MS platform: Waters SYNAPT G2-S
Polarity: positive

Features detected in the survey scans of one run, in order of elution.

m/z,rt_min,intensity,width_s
252.195,18.02,5.8e2,86
477.303,18.02,4.6e2,70
565.513,18.02,4.5e2,82
644.493,18.08,8.0e2,115
220.170,18.08,7.3e2,252
376.355,18.08,7.1e2,188
584.472,18.08,6.6e2,132
774.597,18.08,4.8e2,32
202.181,18.08,4.5e2,100
306.306,18.16,1.8e3,132
177.112,18.16,1.7e3,202
125.071,18.16,1.6e3,251
640.584,18.16,8.8e2,149
158.154,18.16,8.6e2,197
193.170,18.16,6.8e2,259
372.064,18.16,6.1e2,173
253.193,18.16,5.5e2,53
223.083,18.16,4.3e2,34
133.086,18.22,2.0e3,268
445.082,18.22,7.7e2,219
577.123,18.22,7.6e2,70
399.355,18.22,7.1e2,49
347.313,18.22,7.0e2,46
752.640,18.22,5.8e2,164
830.672,18.22,5.3e2,20
184.073,18.22,4.2e2,37
321.132,18.30,1.3e3,41
176.107,18.30,8.3e2,263
178.123,18.30,7.8e2,222
690.196,18.30,7.0e2,37
824.755,18.30,6.2e2,25
546.396,18.30,6.1e2,54
262.179,18.30,5.7e2,112
297.297,18.30,5.6e2,53
284.049,18.30,5.0e2,29
827.662,18.30,5.0e2,34
240.206,18.30,5.0e2,37
827.647,18.36,9.1e2,70
283.178,18.36,7.4e2,46
355.217,18.36,7.0e2,37
428.373,18.36,6.2e2,87
838.226,18.36,5.8e2,37
717.521,18.36,4.7e2,29
634.444,18.36,4.4e2,41
482.403,18.36,3.9e2,41
194.117,18.36,3.4e2,37
214.253,18.42,1.8e3,251
520.331,18.42,1.1e3,222
824.775,18.42,8.1e2,25
308.232,18.42,7.0e2,144
813.620,18.42,5.4e2,29
537.478,18.42,5.2e2,37
236.200,18.42,5.1e2,58
833.686,18.42,4.9e2,32
703.503,18.42,4.5e2,66
182.190,18.50,1.1e3,156
693.177,18.50,1.0e3,236
311.293,18.50,9.9e2,78
468.388,18.50,6.7e2,91
435.366,18.50,5.0e2,32
285.289,18.50,4.3e2,61
521.134,18.50,4.0e2,54
307.043,18.56,1.6e3,37
307.201,18.56,1.2e3,124
358.068,18.56,8.7e2,120
166.159,18.56,8.1e2,473
349.329,18.56,8.1e2,176
313.319,18.56,8.0e2,90
848.769,18.56,7.9e2,141
371.327,18.56,7.9e2,305
207.149,18.56,6.0e2,222
213.241,18.56,5.8e2,54
552.502,18.56,5.8e2,25
788.622,18.56,5.5e2,51
590.422,18.56,5.2e2,32
153.103,18.56,4.7e2,37
773.635,18.56,3.6e2,41
237.160,18.64,1.1e3,193
311.204,18.64,1.1e3,193
234.185,18.64,9.0e2,205
845.706,18.64,8.7e2,49
753.237,18.64,8.6e2,202
816.656,18.64,7.2e2,86
701.414,18.64,6.8e2,29
358.065,18.64,6.5e2,58
137.046,18.70,1.1e3,63
829.656,18.70,1.0e3,54
328.206,18.70,7.8e2,103
782.143,18.70,6.7e2,49
523.467,18.70,6.6e2,24
669.616,18.70,6.0e2,73
783.144,18.70,5.4e2,53
431.085,18.78,1.7e3,53
817.665,18.78,1.4e3,65
415.253,18.78,1.3e3,160
152.107,18.78,1.2e3,202
476.303,18.78,1.1e3,25
614.169,18.78,1.1e3,29
363.309,18.78,9.3e2,247
251.047,18.78,9.0e2,259
789.640,18.78,7.2e2,78
212.164,18.78,6.8e2,313
299.162,18.78,6.2e2,127
247.182,18.78,6.1e2,34
151.097,18.78,5.8e2,98
491.051,18.78,5.4e2,78
376.258,18.78,5.2e2,58
822.740,18.78,5.2e2,37
322.212,18.84,1.2e3,173
652.406,18.84,8.5e2,112
710.196,18.84,8.4e2,41
354.283,18.84,8.3e2,152
459.284,18.84,8.1e2,29
324.202,18.84,6.0e2,61
335.167,18.84,5.5e2,53
369.428,18.84,5.1e2,66
823.752,18.84,5.1e2,29
436.357,18.84,5.0e2,29
702.410,18.84,4.1e2,29
118.065,18.84,4.0e2,37
237.232,18.90,1.2e3,156
227.201,18.90,9.3e2,248
539.161,18.90,9.0e2,164
732.544,18.90,7.6e2,103
711.204,18.90,6.5e2,58
185.165,18.90,5.9e2,137
813.608,18.90,5.5e2,34
632.111,18.90,5.4e2,58
223.181,18.90,5.2e2,37
678.474,18.90,4.3e2,37
268.263,18.98,3.2e3,412
551.497,18.98,1.1e3,75
564.357,18.98,1.1e3,160
787.592,18.98,8.4e2,66
540.444,18.98,6.3e2,37
195.114,18.98,6.0e2,90
428.371,18.98,5.8e2,58
212.201,18.98,5.5e2,29
570.455,18.98,5.5e2,46
324.233,18.98,4.0e2,42
236.165,18.98,3.8e2,22
685.446,18.98,3.8e2,32
780.148,19.04,2.1e3,82
763.217,19.04,2.1e3,83
706.139,19.04,1.4e3,29
672.523,19.04,5.5e2,58
292.191,19.04,5.4e2,127
792.681,19.04,4.2e2,41
184.181,19.12,1.6e3,107
170.165,19.12,1.4e3,136
664.465,19.12,1.3e3,61
153.091,19.12,5.2e2,95
194.117,19.12,5.1e2,32
779.134,19.18,9.0e2,25
788.612,19.18,8.1e2,124
615.178,19.18,7.9e2,198
780.161,19.18,7.8e2,34
505.097,19.18,6.9e2,46
242.284,19.26,1.6e3,181
723.510,19.26,1.4e3,95
193.035,19.26,7.9e2,173
164.107,19.26,5.2e2,46
402.408,19.26,4.4e2,58
842.669,19.32,7.1e2,32
835.601,19.32,5.8e2,32
379.193,19.32,5.1e2,70
432.086,19.32,4.7e2,32
296.294,19.38,1.6e3,283
696.432,19.38,6.9e2,78
543.133,19.38,6.8e2,66
110.071,19.38,6.7e2,100
399.358,19.38,6.6e2,91
740.461,19.38,6.2e2,122
221.115,19.38,6.1e2,83
227.178,19.38,5.9e2,34
211.181,19.38,5.2e2,107
279.206,19.38,4.5e2,46
374.340,19.46,9.3e2,202
351.099,19.46,6.7e2,161
684.562,19.46,4.9e2,46
614.483,19.46,4.7e2,83
596.504,19.46,4.5e2,46
644.455,19.46,4.4e2,44
731.124,19.52,7.6e2,78
388.254,19.52,6.9e2,186
237.192,19.52,6.2e2,36
817.652,19.52,6.0e2,86
830.671,19.52,5.4e2,66
305.185,19.52,5.1e2,22
814.620,19.52,4.4e2,50
285.290,19.52,4.0e2,41
744.553,19.52,3.5e2,42
668.623,19.60,1.1e3,58
505.104,19.60,1.0e3,73
782.140,19.60,9.2e2,181
476.303,19.60,9.1e2,66
708.129,19.60,7.5e2,139
838.228,19.60,6.6e2,34
792.664,19.60,5.8e2,41
136.062,19.60,5.3e2,239
